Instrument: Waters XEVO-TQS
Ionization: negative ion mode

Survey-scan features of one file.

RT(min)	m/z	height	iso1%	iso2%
12.31	174.508	9.0e5	-	-
12.31	154.470	6.8e5	-	-
12.31	197.234	6.4e5	-	-
12.31	138.785	5.9e5	-	-
12.31	190.704	5.5e5	-	-
12.31	147.812	5.1e5	-	-
12.36	117.211	1.9e6	-	-
12.36	95.252	1.7e6	-	-
12.36	117.339	1.1e6	-	-
12.36	255.041	8.3e5	-	-
12.36	208.821	7.1e5	-	-
12.36	126.045	6.8e5	-	-
12.36	286.856	3.5e5	-	-
12.40	96.084	1.2e6	-	-
12.40	95.316	9.4e5	-	-
12.40	157.031	9.1e5	-	-
12.40	196.786	8.4e5	-	-
12.40	148.708	7.6e5	-	-
12.40	258.882	6.9e5	-	-
12.40	254.849	6.4e5	-	-
12.45	172.587	3.0e6	-	-
12.45	154.662	1.6e6	-	-
12.45	155.238	1.1e6	-	-
12.45	201.075	9.2e5	-	-
12.45	184.815	7.2e5	-	-
12.45	201.203	6.5e5	-	-
12.45	336.915	5.8e5	-	-
12.49	140.962	2.5e6	-	-
12.49	216.695	1.6e6	-	-
12.49	305.036	8.7e5	-	-
12.49	232.892	7.3e5	-	-
12.49	96.916	6.5e5	-	-
12.53	232.699	1.5e6	-	-
12.53	116.506	9.6e5	-	-
12.53	194.481	8.6e5	-	-
12.53	174.572	7.4e5	-	-
12.58	173.228	2.4e6	-	-
12.58	154.726	1.5e6	-	-
12.58	116.634	1.5e6	-	-
12.58	58.439	9.6e5	-	-
12.58	119.067	9.5e5	-	-
12.58	195.186	8.5e5	-	-
12.58	220.920	8.1e5	-	-
12.58	209.077	7.4e5	-	-
12.58	209.205	4.6e5	-	-
12.58	255.297	4.1e5	-	-
12.62	172.395	2.3e6	-	-
12.67	117.211	2.0e6	-	-
12.67	166.762	1.5e6	-	-
12.67	155.174	1.4e6	-	-
12.67	208.949	1.0e6	-	-
12.67	175.148	8.8e5	-	-
12.67	119.259	8.4e5	-	-
12.67	156.903	7.4e5	-	-
12.67	65.802	7.2e5	-	-
12.67	233.020	5.9e5	-	-
12.67	165.097	4.6e5	-	-
12.71	117.147	2.7e6	-	-
12.71	166.506	1.0e6	-	-
12.71	292.746	1.0e6	-	-
12.71	208.565	9.1e5	-	-
12.71	148.836	4.8e5	-	-
12.75	116.955	2.1e6	-	-
12.75	116.891	1.9e6	-	-
12.75	232.956	1.2e6	-	-
12.75	266.884	7.6e5	-	-
12.75	194.609	6.7e5	-	-
12.75	234.684	5.7e5	-	-
12.75	233.596	5.1e5	-	-
12.80	173.100	3.8e6	-	-
12.80	59.335	2.9e6	-	-
12.80	154.982	1.6e6	-	-
12.80	116.827	1.5e6	-	-
12.80	61.960	7.6e5	-	-
12.80	168.106	6.0e5	-	-
12.80	196.530	5.5e5	-	-
12.80	118.747	5.2e5	-	-
12.80	191.025	5.2e5	-	-
12.84	94.611	2.6e6	-	-
12.84	94.675	2.3e6	-	-
12.84	95.124	1.9e6	-	-
12.84	140.834	1.0e6	-	-
12.84	196.978	9.8e5	-	-
12.84	140.514	7.0e5	-	-
12.89	220.856	8.3e5	-	-
12.89	337.171	7.3e5	-	-
12.89	165.737	6.7e5	-	-
12.89	106.007	5.2e5	-	-
12.89	136.097	4.9e5	-	-
12.93	172.971	3.8e6	-	-
12.93	172.907	3.4e6	-	-
12.93	173.036	2.5e6	-	-
12.93	172.779	2.2e6	-	-
12.93	172.715	2.0e6	-	-
12.93	199.091	7.2e5	-	-
12.93	97.876	7.0e5	-	-
12.97	172.523	2.5e6	-	-
12.97	172.651	2.4e6	-	-
12.97	172.587	2.0e6	-	-
12.97	194.866	1.7e6	-	-
